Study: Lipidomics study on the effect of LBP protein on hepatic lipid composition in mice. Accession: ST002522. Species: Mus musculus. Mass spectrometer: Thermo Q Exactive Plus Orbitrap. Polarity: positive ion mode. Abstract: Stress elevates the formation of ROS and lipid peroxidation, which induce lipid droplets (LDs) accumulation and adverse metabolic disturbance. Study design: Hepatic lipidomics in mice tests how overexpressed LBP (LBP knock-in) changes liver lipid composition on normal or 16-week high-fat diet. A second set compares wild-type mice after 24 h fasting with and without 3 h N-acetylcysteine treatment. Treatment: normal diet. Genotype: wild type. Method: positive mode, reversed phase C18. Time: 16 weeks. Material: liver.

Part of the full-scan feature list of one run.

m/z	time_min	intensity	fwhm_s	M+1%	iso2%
591.4992	12.42	3.2e5	10	37	-
836.1714	12.42	3.2e5	6	-	-
893.6287	12.42	3.1e5	8	55	43
897.6406	12.42	2.9e5	7	-	-
203.4188	12.42	2.6e5	7	-	-
913.6122	12.42	2.6e5	7	43	-
965.6295	12.42	2.0e5	7	59	-
933.6386	12.42	1.8e5	8	64	-
1039.6348	12.42	1.7e5	7	-	-
203.4248	12.42	1.6e5	7	-	-
920.6473	12.42	1.4e5	6	-	-
981.5996	12.42	1.3e5	7	-	-
203.6696	12.42	1.3e5	7	-	-
1049.5914	12.42	1.2e5	6	-	-
980.5960	12.42	1.1e5	6	-	-
912.6078	12.42	1.0e5	6	-	-
203.6755	12.42	8.0e4	6	-	-
843.6706	12.42	7.3e4	6	-	-
829.6564	12.42	5.6e4	7	-	-
816.6514	12.45	7.8e5	11	47	14
795.6145	12.45	2.7e5	10	53	-
946.7231	12.45	1.9e5	6	-	-
968.7051	12.45	1.8e5	7	-	-
302.3067	12.45	6.9e4	25	-	-
247.1703	12.45	6.1e4	101	-	-
662.5756	12.47	7.1e5	7	47	-
1221.3518	12.47	5.9e5	6	90	63
1220.3505	12.47	4.7e5	6	-	-
683.5046	12.47	4.5e5	7	38	35
838.6330	12.47	2.4e5	10	73	-
732.5940	12.47	1.8e5	7	-	-
822.6609	12.47	1.3e5	6	125	-
301.5441	12.47	1.3e5	8	-	-
906.6226	12.47	6.0e4	8	-	-
222.1500	12.47	6.0e4	245	-	-
436.3443	12.47	5.9e4	22	-	-
246.1713	12.47	5.9e4	138	-	-
455.3388	12.47	5.8e4	51	-	-
825.6281	12.49	7.2e5	5	50	22
633.4888	12.49	6.4e5	8	34	-
612.5595	12.49	6.2e5	8	43	-
887.5963	12.49	2.5e5	7	62	-
907.6221	12.49	1.9e5	5	59	-
819.6974	12.49	1.3e5	7	-	-
866.6644	12.49	1.2e5	8	-	-
886.5918	12.49	1.2e5	7	-	-
954.5800	12.49	1.1e5	5	-	-
488.3612	12.49	8.2e4	302	-	-
530.4080	12.49	7.6e4	281	-	-
856.6536	12.49	7.0e4	5	-	-
1003.5896	12.49	7.0e4	5	-	-
265.1446	12.49	6.8e4	137	-	-
293.1759	12.49	5.8e4	28	-	-
283.1768	12.49	5.6e4	119	-	-
945.6307	12.52	4.0e5	7	60	-
867.6124	12.52	2.9e5	7	50	44
871.6249	12.52	2.4e5	8	56	-
939.6123	12.52	2.2e5	7	58	-
1013.6186	12.52	1.8e5	8	48	-
955.5824	12.52	1.5e5	5	-	-
929.6046	12.52	1.4e5	7	-	-
1007.6029	12.52	1.4e5	7	52	-
433.8267	12.52	1.2e5	5	-	-
1023.5749	12.52	1.2e5	5	-	-
935.6002	12.52	1.1e5	10	-	-
260.1505	12.52	8.6e4	11	-	-
959.5493	12.52	7.8e4	7	-	-
937.6027	12.52	7.5e4	7	-	-
642.4978	12.52	5.9e4	13	-	-
211.1703	12.52	5.9e4	137	-	-
520.3354	12.52	5.7e4	19	-	-
275.2786	12.52	5.7e4	12	-	-
876.8053	12.54	4.8e5	5	64	-
874.7893	12.54	3.7e5	5	60	-
603.5382	12.54	2.5e5	7	38	-
340.2948	12.54	8.3e4	12	-	-
711.5190	12.56	2.0e5	7	-	-
1040.3418	12.58	1.5e5	6	-	-
698.2593	12.61	1.2e5	7	-	-
699.2601	12.61	8.7e4	6	-	-
868.6826	12.61	8.6e4	10	-	-
782.6546	12.63	1.6e5	6	-	-
550.6316	12.65	1.1e5	8	-	-
494.5321	12.70	6.1e5	7	36	-
842.6681	12.70	2.2e5	10	49	-
669.5470	12.70	1.8e5	8	43	-
746.6126	12.70	1.2e5	6	-	-
796.5865	12.70	1.1e5	7	-	-
664.5914	12.70	9.9e4	7	-	-
767.5422	12.70	7.7e4	6	-	-
774.6054	12.72	3.1e5	8	43	-
340.9324	12.72	7.5e4	168	-	-
800.6213	12.72	6.2e4	8	-	-
642.5838	12.75	3.9e5	6	46	-
620.6016	12.75	2.3e5	6	42	-
602.5909	12.75	9.0e4	6	-	-
366.8665	12.75	8.5e4	160	-	-
769.5993	12.75	6.7e4	10	-	-
764.6426	12.77	7.0e4	17	-	-
300.8967	12.77	6.0e4	156	-	-
